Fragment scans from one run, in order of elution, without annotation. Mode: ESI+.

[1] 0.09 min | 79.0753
61.0107   351
62.0186   77
62.9900   40
63.9978   999

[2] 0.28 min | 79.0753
61.0107   350
62.0185   81
62.9900   41
63.9978   999

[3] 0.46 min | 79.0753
61.0107   349
62.0186   82
62.9900   35
63.9978   999

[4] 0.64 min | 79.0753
61.0107   355
62.0185   89
62.9900   36
63.9978   999

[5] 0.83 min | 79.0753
61.0107   355
62.0186   77
62.9900   27
63.9978   999

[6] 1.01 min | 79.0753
61.0107   343
62.0185   79
62.9900   40
63.9978   999

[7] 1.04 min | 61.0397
61.0285   223
61.0398   999
61.0478   433
61.0780   9
61.0842   61

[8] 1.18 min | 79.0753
61.0107   355
62.0186   80
62.9900   37
63.9978   999

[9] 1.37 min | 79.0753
61.0107   343
62.0185   76
62.9900   33
63.9978   999

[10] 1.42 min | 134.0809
56.0496   92
57.0336   119
68.0494   8
69.0333   15
72.0504   6
79.0540   9
86.0600   126
87.0441   10
95.0493   9
104.0706   145
106.0649   15
116.0705   244
134.0809   999

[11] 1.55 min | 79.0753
61.0107   363
62.0185   80
62.9899   33
63.9978   999

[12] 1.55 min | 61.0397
61.0285   256
61.0397   999
61.0478   458
61.0648   58
61.0778   16
61.0842   82

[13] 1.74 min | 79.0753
61.0107   345
62.0186   71
62.9900   32
63.9978   999

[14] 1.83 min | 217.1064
55.0543   13
80.9478   144
83.0490   23
83.0854   16
85.0647   13
89.0597   57
90.9765   49
101.0596   34
111.0439   142
111.0804   8
121.1009   6
127.0754   10
129.0545   71
155.0701   379
171.1170   8
173.0807   286
199.0964   37
199.1121   8
211.0694   7
217.1050   999

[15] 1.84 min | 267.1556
65.9991   39
93.0697   44
98.9841   104
107.0856   47
189.0636   76
249.1476   74
264.9377   58
267.1562   999

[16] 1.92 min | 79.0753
61.0107   354
62.0185   80
62.9900   31
63.9978   999

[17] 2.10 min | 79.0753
61.0107   329
62.0186   83
62.9900   34
63.9978   999

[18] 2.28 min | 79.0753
61.0107   361
62.0186   73
62.9900   34
63.9978   999

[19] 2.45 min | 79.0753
61.0107   335
62.0186   89
62.9900   37
63.9978   999

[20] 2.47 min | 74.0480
56.0496   999
57.0336   280
57.0699   12

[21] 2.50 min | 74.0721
56.0496   999
57.0336   208
57.0700   11

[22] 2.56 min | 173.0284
71.9293   28
83.0489   34
101.0597   68
105.9346   71
109.1011   32
111.0440   161
113.9635   59
114.9714   42
116.9660   35
123.9453   85
128.9506   202
129.0546   75
130.9817   58
131.9743   47
144.9974   102
146.9612   196
149.9404   26
149.9608   44
155.0701   184
156.9975   41
159.0130   999
167.9715   28

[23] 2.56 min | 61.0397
56.9433   8
61.0398   999

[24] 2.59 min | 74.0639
56.0496   454
57.0336   96
57.0700   10
74.0600   999

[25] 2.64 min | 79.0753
61.0107   361
62.0186   76
62.9900   38
63.9978   999

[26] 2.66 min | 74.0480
56.0496   999
57.0336   121
57.0700   61

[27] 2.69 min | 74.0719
56.0496   999
57.0336   163
57.0700   93

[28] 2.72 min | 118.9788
59.0687   39
81.9308   30
90.9477   72
91.0542   999
104.9636   87

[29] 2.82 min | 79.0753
61.0107   346
62.0185   77
62.9900   33
63.9978   999

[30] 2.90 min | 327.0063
89.0596   33
98.9841   999
100.0755   109
113.0833   27
116.9945   27
161.9793   20
174.9921   142
182.7914   20
206.0335   25
212.1637   21
233.0355   29
240.9696   28
260.7470   21
294.9805   54
299.0115   33
301.6859   23
303.2023   20

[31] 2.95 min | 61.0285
61.0285   376
61.0398   999
61.0478   517
61.0779   16
61.0842   68

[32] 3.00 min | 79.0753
61.0107   346
62.0185   70
62.9900   29
63.9978   999

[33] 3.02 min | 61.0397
52.0416   8
53.8964   8
61.0398   999

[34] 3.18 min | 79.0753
61.0107   348
62.0185   79
62.9900   33
63.9978   999

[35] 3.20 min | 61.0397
61.0285   374
61.0397   999
61.0478   613
61.0842   61

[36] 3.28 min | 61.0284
61.0285   349
61.0398   999
61.0478   556
61.0779   12
61.0842   55

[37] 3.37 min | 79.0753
61.0107   361
62.0186   83
62.9900   39
63.9978   999

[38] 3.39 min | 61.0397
61.0285   320
61.0397   999
61.0478   509
61.0649   73
61.0779   10
61.0842   70

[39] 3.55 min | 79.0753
61.0107   349
62.0185   80
62.9899   36
63.9978   999

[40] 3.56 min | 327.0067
51.9308   19
82.9456   20
89.0597   24
96.9586   22
98.9841   999
100.0755   76
116.9948   23
168.9851   19
174.9919   130
223.9814   19
238.9547   43
240.9699   37
273.8298   19
275.0891   21
294.9801   55
299.0121   28
304.9530   20

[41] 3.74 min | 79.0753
61.0108   373
62.0186   78
62.9900   34
63.9978   999

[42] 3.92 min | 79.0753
61.0107   336
62.0186   73
62.9900   34
63.9978   999

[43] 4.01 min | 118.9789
50.9584   29
56.9424   45
70.0112   28
72.9371   59
79.0541   41
90.9477   89
91.0542   999
95.0591   29
102.9479   32
104.9634   133
108.9581   37
117.0699   47

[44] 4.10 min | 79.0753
61.0107   348
62.0186   76
62.9899   32
63.9978   999

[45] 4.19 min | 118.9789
58.9216   26
58.9438   26
60.0763   25
71.0825   29
72.9371   35
90.9477   78
91.0542   999
104.9632   100
117.0698   47

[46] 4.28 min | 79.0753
61.0107   352
62.0186   85
62.9900   37
63.9978   999

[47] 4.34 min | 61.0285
61.0285   285
61.0398   999
61.0478   415
61.0649   61
61.0842   81

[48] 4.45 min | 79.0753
61.0107   340
62.0186   79
62.9900   29
63.9978   999

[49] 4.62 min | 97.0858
55.0180   384
55.0544   679
67.0540   256
69.0335   330
69.0446   999
69.0699   547
79.0543   918

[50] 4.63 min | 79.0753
61.0107   343
62.0186   79
62.9900   35
63.9978   999

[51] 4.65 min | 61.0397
52.0525   6
61.0397   999

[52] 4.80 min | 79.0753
61.0107   352
62.0185   88
62.9900   32
63.9978   999

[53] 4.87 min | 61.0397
61.0285   263
61.0398   999
61.0478   472
61.0779   9
61.0842   59

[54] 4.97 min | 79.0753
61.0107   358
62.0186   75
62.9900   35
63.9978   999

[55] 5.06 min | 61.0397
50.0628   7
61.0397   999

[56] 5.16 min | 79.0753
61.0108   362
62.0186   75
62.9900   36
63.9978   999

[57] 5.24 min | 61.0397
61.0285   270
61.0397   999
61.0478   548
61.0779   13
61.0842   83

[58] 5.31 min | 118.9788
50.9517   23
59.9466   28
72.9369   45
79.0541   42
90.9476   92
91.0542   999
104.9632   118
117.0697   47

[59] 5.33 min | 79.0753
61.0107   358
62.0186   80
62.9900   36
63.9978   999

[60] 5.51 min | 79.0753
61.0107   380
62.0185   87
62.9900   36
63.9978   999

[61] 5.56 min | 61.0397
55.9483   7
61.0398   999

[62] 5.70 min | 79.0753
61.0107   374
62.0185   80
62.9900   44
63.9978   999

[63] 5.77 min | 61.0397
61.0285   292
61.0397   999
61.0478   447
61.0648   68
61.0779   19
61.0842   80

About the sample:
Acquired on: Q Exactive HF
Method: LC-HRMS Q Exactive HF, positive mode
Extract: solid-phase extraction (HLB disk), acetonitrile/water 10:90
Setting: river, Luxembourg monitoring
Material: river surface water
Dataset: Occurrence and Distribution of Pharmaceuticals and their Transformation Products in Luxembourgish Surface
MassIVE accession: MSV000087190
